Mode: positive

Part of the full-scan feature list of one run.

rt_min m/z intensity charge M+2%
0.28 203.223 1.0e5 1 -
0.29 129.137 3.9e4 1 -
0.31 110.008 3.3e5 - -
0.31 128.019 2.2e5 - -
0.31 242.002 1.3e5 - -
0.31 223.990 8.0e4 - -
0.31 123.040 6.4e4 1 13
0.31 260.010 4.5e4 1 21
0.31 111.009 3.9e4 - -
0.31 112.005 3.9e4 - -
0.32 130.085 3.9e5 1 -
0.32 147.112 8.8e4 - -
0.32 84.080 4.2e4 - -
0.32 420.972 4.6e4 - -
0.32 404.997 4.4e4 - -
0.33 223.026 4.8e5 - -
0.33 207.051 2.1e5 - -
0.33 359.003 1.4e5 - -
0.33 374.978 1.1e5 - -
0.33 343.028 5.7e4 1 -
0.33 191.077 4.8e4 1 -
0.33 459.105 4.3e4 - -
0.33 320.869 4.0e4 - -
0.33 206.886 2.2e5 - -
0.33 274.877 2.2e5 - -
0.33 122.924 1.8e5 - -
0.33 231.988 1.1e5 - -
0.33 290.850 9.6e4 - -
0.33 494.815 8.4e4 - -
0.33 190.912 7.8e4 - -
0.33 426.828 7.5e4 - -
0.33 510.789 7.4e4 - -
0.33 216.014 6.3e4 - -
0.33 410.853 6.2e4 - -
0.33 478.841 5.3e4 - -
0.33 442.798 3.9e4 - -
0.34 251.032 3.9e5 - -
0.34 235.059 1.7e5 - -
0.34 201.933 8.4e4 - -
0.34 255.896 6.5e4 - -
0.34 212.852 4.1e4 - -
0.34 213.075 3.9e4 - -
0.35 222.031 2.8e5 - -
0.35 296.068 1.2e5 - -
0.35 175.119 1.7e6 1 -
0.35 104.106 9.3e5 1 -
0.35 156.076 7.7e4 - -
0.35 358.189 6.7e4 - -
0.35 158.092 6.7e4 - -
0.35 206.056 6.6e4 - -
0.35 110.071 5.8e4 1 -
0.35 290.149 4.1e4 - -
0.35 348.933 4.0e4 1 22
0.35 364.908 4.0e4 - -
0.36 184.074 2.4e6 1 1
0.36 258.113 3.5e5 1 -
0.36 291.132 9.8e4 - -
0.36 184.319 4.6e4 - -
0.36 137.071 4.0e4 - -
0.36 162.113 1.8e6 1 -
0.36 130.050 3.3e5 1 -
0.36 148.060 1.1e5 1 -
0.36 489.117 6.9e4 1 -
0.36 84.043 4.0e4 - -
0.37 118.086 3.8e5 1 -
0.37 381.082 1.1e5 - -
0.37 365.107 7.3e4 - -
0.37 98.984 1.9e5 - -
0.38 203.150 1.0e6 1 -
0.38 132.077 9.6e5 1 -
0.38 465.056 3.1e5 1 12
0.38 287.246 1.8e5 - -
0.38 449.081 9.6e4 1 8
0.38 146.117 7.7e4 - -
0.38 543.138 5.5e4 1 9
0.38 90.053 4.2e4 - -
0.38 427.099 6.8e5 1 8
0.38 705.194 1.5e5 1 10
0.38 116.070 1.5e5 1 -
0.38 134.116 6.6e4 1 -
0.38 298.055 5.9e4 - -
0.39 144.102 4.5e5 1 -
0.39 689.219 8.8e4 1 5
0.39 247.044 4.9e4 - -
0.40 160.132 9.2e4 1 -
0.41 204.125 1.0e6 1 -
0.44 177.957 1.2e5 - -
0.52 214.919 1.0e6 - -
0.52 84.959 9.5e5 - -
0.52 298.045 1.0e5 - -
0.54 113.035 1.3e5 - -
0.55 219.017 1.7e5 1 -
0.55 201.007 4.3e4 1 -
0.55 110.010 4.0e4 - -
0.56 174.992 1.4e5 1 -
0.56 169.034 1.1e5 - -
0.56 204.123 7.0e5 1 1
0.57 123.056 1.6e6 1 -
0.58 133.032 2.2e5 1 4
0.58 150.059 8.5e4 1 -
0.59 265.023 4.6e4 - -
0.60 137.048 4.4e6 - -
0.60 138.047 4.8e5 1 -
0.60 159.027 2.2e5 1 -
0.60 220.999 1.9e5 1 -
0.60 119.035 1.6e5 - -
0.60 137.317 1.5e5 - -
0.60 110.034 5.4e4 - -
0.60 357.037 4.4e4 1 4
0.68 153.041 8.7e5 1 -
0.68 236.995 4.9e4 - -
0.68 136.014 4.6e4 - -
0.69 348.071 1.1e5 1 2
0.75 248.149 4.6e4 - -
0.76 202.180 7.7e4 1 -
0.82 113.034 5.2e4 - -
0.83 261.057 6.6e4 - -
0.83 152.056 5.8e4 - -
0.84 329.027 1.4e5 1 -
0.85 267.059 3.4e5 1 -
0.86 136.076 6.5e5 1 -
0.86 165.054 4.4e5 1 1
0.86 182.081 3.9e5 1 1
0.86 123.044 2.5e5 1 -
0.86 119.048 2.4e5 1 -
0.86 147.044 1.7e5 1 1
0.86 91.054 6.7e4 1 -
0.86 95.049 6.3e4 1 -
0.87 266.033 4.6e4 - -
0.88 248.149 6.0e4 1 -
0.92 189.007 4.2e4 1 -
1.00 132.102 1.1e5 1 -
1.00 216.053 8.2e4 - -
1.00 432.237 4.2e4 1 -
1.00 301.143 4.1e4 1 -
1.00 216.056 8.2e4 - -
1.00 86.096 5.5e4 1 -
1.02 214.919 1.0e6 - -
1.02 84.959 9.6e5 - -
1.02 186.924 2.1e5 - -
1.02 298.045 1.1e5 - -
1.02 232.930 9.7e4 - -
1.05 307.084 9.2e4 2 -
1.46 307.045 1.2e5 - -
1.47 137.047 1.1e6 1 -
1.47 152.058 1.1e5 1 -
1.48 559.150 4.6e5 1 3
1.48 353.040 4.8e4 1 -
1.48 291.070 4.7e5 1 1
1.52 84.959 9.7e5 - -
1.52 214.919 9.6e5 - -
1.52 186.924 2.0e5 - -
1.52 344.879 1.7e5 - -
1.52 238.886 1.0e5 - -
1.52 298.044 9.8e4 - -
1.52 232.930 9.4e4 - -
1.52 599.089 6.0e4 - -
1.53 214.090 7.1e4 - -
1.73 143.998 1.2e5 1 -
1.77 275.077 4.3e4 - -
1.78 188.066 1.5e5 1 -
1.78 137.045 6.4e4 1 -
1.79 125.987 1.3e5 1 -
1.83 192.066 9.5e4 1 -
1.83 146.060 4.9e4 - -
1.83 209.093 4.8e4 1 -
1.88 153.041 4.3e4 1 -
1.90 120.083 3.2e6 1 -
1.90 103.055 8.3e5 1 -
1.90 166.086 6.0e5 1 1
1.90 118.066 9.3e4 - -
1.90 250.038 8.2e4 1 -
1.90 369.110 8.2e4 1 -
1.90 120.336 7.1e4 - -
1.90 149.061 4.7e4 1 -
1.91 95.051 1.0e5 1 -
1.91 102.046 4.5e4 - -
1.93 367.151 4.6e4 1 -
1.94 320.098 2.8e5 1 -
1.94 336.071 3.9e4 1 7
1.97 250.093 5.3e4 - -
1.97 488.235 5.1e4 1 -
2.02 214.919 1.1e6 1 -
2.02 84.959 1.0e6 - -
2.02 186.924 2.1e5 - -
2.02 232.930 1.1e5 - -
2.02 298.044 8.6e4 - -
2.08 143.998 7.9e4 1 -
2.10 172.073 9.4e5 1 1
2.10 128.047 2.2e5 - -
2.11 217.104 1.1e5 - -
2.13 230.141 9.6e4 1 -
2.14 384.115 7.9e4 - -
2.15 247.128 9.1e4 1 -
2.22 417.246 1.2e5 1 2
2.22 297.169 4.8e4 2 -
2.23 365.213 1.8e5 2 -
2.26 391.230 6.3e4 3 -
2.28 181.072 4.1e4 1 -
2.30 298.097 3.9e4 1 6
2.30 261.130 7.8e4 1 -
2.33 485.358 5.8e4 1 -
2.34 188.071 2.0e6 1 1
2.34 146.060 3.4e5 1 -
2.34 144.081 1.8e5 1 -
2.34 118.066 1.7e5 1 -
2.34 205.097 8.3e4 1 -
2.34 170.060 6.9e4 - -
2.34 159.092 4.4e4 - -
2.34 143.074 4.1e4 - -
2.34 188.318 4.1e4 - -
2.34 117.057 4.0e4 - -
2.37 734.301 5.1e4 1 9
2.37 386.630 4.6e4 2 -
2.38 475.506 4.3e4 - -
2.39 281.113 4.8e4 - -
2.44 305.158 6.0e4 1 -
2.44 143.997 5.9e4 - -
2.51 269.126 5.1e4 - -
2.52 214.919 1.2e6 1 -
2.52 84.959 1.0e6 - -
2.52 344.879 2.2e5 - -
2.52 232.929 1.1e5 - -
2.52 298.044 7.6e4 - -
2.53 510.585 2.3e5 3 -
2.56 349.184 5.3e4 - -
2.60 591.420 4.8e5 1 4
2.60 296.214 2.8e5 2 -
2.60 578.679 4.8e4 - -
2.60 660.775 3.6e5 1 -
2.60 660.922 3.0e5 - -
2.60 770.738 3.0e5 1 -
2.60 660.632 2.5e5 1 -
2.60 770.568 2.5e5 3 -
2.60 661.059 2.1e5 - -
2.60 771.067 2.0e5 - -
2.60 578.303 1.4e5 - -
2.60 578.430 1.4e5 - -
2.60 661.206 1.2e5 - -
2.60 578.184 1.1e5 - -
2.60 660.491 9.7e4 1 -
2.60 679.068 9.5e4 - -
2.60 578.558 9.3e4 - -
2.60 770.401 8.4e4 1 -
2.60 924.881 8.4e4 - -
2.60 924.679 8.2e4 - -
2.60 679.355 7.6e4 - -
2.60 792.077 7.4e4 1 -
2.60 678.928 7.1e4 - -
2.60 924.476 6.8e4 1 -
2.60 661.343 6.5e4 - -
2.60 925.079 5.3e4 - -
2.60 710.221 5.1e4 - -
2.60 791.912 5.0e4 3 -
2.60 777.057 4.6e4 - -
2.60 792.416 4.6e4 - -
2.60 578.056 4.0e4 - -
2.61 679.211 8.8e4 - -
2.61 709.937 8.2e4 - -
2.61 670.923 8.2e4 - -
2.61 671.060 7.2e4 - -
2.61 710.078 6.7e4 - -
2.61 782.576 6.3e4 - -
2.61 670.781 5.5e4 - -
2.61 828.091 5.3e4 - -
2.61 709.795 5.3e4 - -
2.61 671.209 4.9e4 - -
2.61 782.406 4.7e4 2 -
2.61 652.805 8.8e4 2 -
2.62 316.212 2.1e5 1 2
2.69 543.615 5.5e4 3 -
2.70 777.885 6.8e4 2 -
2.71 758.972 6.6e4 1 -
2.71 758.774 6.2e4 1 -
2.71 759.170 5.6e4 - -
2.76 599.389 3.9e4 1 6
2.78 397.227 4.0e4 2 -
2.86 565.608 2.7e5 3 -
2.88 393.200 9.6e4 2 -
2.88 393.452 9.2e4 - -
2.88 523.934 4.8e4 3 -
2.95 448.214 5.2e4 3 -
3.02 214.919 1.2e6 - -
3.02 84.959 9.9e5 - -
3.02 232.930 1.1e5 - -
3.02 298.044 6.4e4 - -
3.03 783.854 7.0e4 2 -
3.11 726.343 1.6e5 2 -
3.11 497.212 4.1e4 3 -
3.12 470.761 8.9e4 2 -
3.17 182.191 2.9e5 1 -
3.21 286.227 6.3e4 - -
3.21 430.244 4.2e4 1 -
3.52 214.919 1.0e6 1 -
3.52 84.960 8.8e5 - -
3.52 186.924 2.0e5 - -
3.52 232.930 9.8e4 - -
3.52 298.044 5.1e4 - -
3.55 218.212 9.0e4 1 -
3.60 695.881 6.2e4 2 -
3.62 233.080 1.2e5 - -
3.63 646.576 4.2e4 2 -
3.67 97.991 4.8e4 - -
3.68 737.403 3.9e4 3 -
3.68 884.679 3.8e4 1 -
3.77 914.297 1.4e5 1 -
3.77 914.694 4.3e4 - -
3.78 761.913 1.6e5 1 -
3.78 914.097 1.4e5 1 -
3.78 913.895 1.0e5 1 -
3.78 914.495 9.2e4 1 -
3.78 762.251 9.0e4 - -
3.78 761.584 4.1e4 1 -
3.78 913.691 4.0e4 - -
3.78 761.744 1.0e5 3 -
4.01 214.919 9.8e5 1 -
4.01 84.960 8.7e5 - -
4.01 232.929 8.6e4 - -
4.27 246.244 1.5e5 1 -
4.28 435.167 1.8e5 1 50
4.28 187.125 1.2e5 1 4
4.32 261.110 5.4e4 - -
4.38 412.285 5.2e4 1 7
4.40 261.110 1.4e5 1 1
4.46 142.976 3.9e4 - -
4.51 214.919 9.9e5 1 -
4.51 84.960 8.9e5 - -
4.51 186.924 1.9e5 - -
4.51 344.879 1.8e5 - -
4.51 232.929 9.3e4 - -
4.51 298.045 4.3e4 - -
4.62 374.211 4.7e4 1 -
4.66 158.154 1.3e5 1 -
4.72 225.195 4.1e4 1 -
4.81 374.211 4.2e4 1 4
4.87 388.227 4.6e4 1 4
4.90 274.276 4.4e5 1 1
4.92 230.246 4.7e4 1 -
4.95 290.271 1.0e5 1 -
5.01 214.919 9.6e5 1 -
5.01 84.960 8.6e5 - -
5.01 232.929 8.8e4 - -
5.02 125.987 1.9e5 - -
5.06 200.238 1.1e5 1 -
5.11 215.158 3.9e4 - -
5.11 491.230 4.6e4 1 50
5.12 242.285 2.2e5 1 -
5.12 358.216 4.5e4 1 4
5.19 372.231 7.0e4 1 -
5.21 228.270 4.5e4 - -
5.29 358.220 2.1e6 1 2
5.29 358.560 4.0e4 - -
5.32 280.263 1.2e5 1 -
5.33 387.322 5.0e4 - -
5.36 372.234 2.0e6 1 2
5.45 459.245 7.8e5 1 2
5.45 475.221 1.8e5 1 7
5.48 413.337 6.6e4 1 3
5.48 370.294 4.0e4 1 -
5.50 302.305 3.9e4 1 -
5.51 214.919 9.3e5 1 -
5.51 84.960 8.2e5 - -
5.51 186.923 1.8e5 - -
5.51 232.929 8.7e4 - -
5.51 279.096 5.1e4 - -
5.62 354.284 9.7e4 1 2
5.62 359.239 7.2e4 1 3
5.62 337.105 1.3e5 1 2
5.63 468.310 6.6e5 1 2
5.63 253.633 9.5e4 2 -
5.63 104.107 7.5e4 1 -
5.63 490.290 4.6e4 1 -
5.70 494.322 9.5e4 1 -
5.72 282.281 1.2e6 1 -
5.72 300.292 1.0e5 1 2
5.72 322.270 5.1e4 1 -
5.74 289.143 5.5e4 1 -
5.78 452.278 2.9e5 1 2
5.80 494.326 2.0e6 1 2
5.80 266.641 2.9e5 2 -
5.80 516.307 2.1e5 1 -
5.80 494.549 8.2e4 1 -
5.80 578.275 5.3e4 1 -
5.81 372.311 2.5e5 1 3
5.84 299.221 9.2e4 1 2
5.91 279.647 5.0e4 2 -
5.91 520.341 2.4e5 1 3
5.93 544.340 7.1e4 1 4
5.96 260.638 5.8e4 2 -
5.96 482.326 4.3e5 1 2
5.97 526.292 4.5e4 1 6
5.98 398.329 1.2e5 1 3
5.99 568.341 1.7e5 1 4
5.99 473.198 5.4e4 1 -
5.99 258.626 4.1e4 - -
6.00 478.294 6.2e5 1 2
6.00 502.294 1.2e5 1 -
6.00 500.272 4.4e4 1 -
6.01 214.919 9.6e5 1 -
6.01 84.960 8.0e5 - -
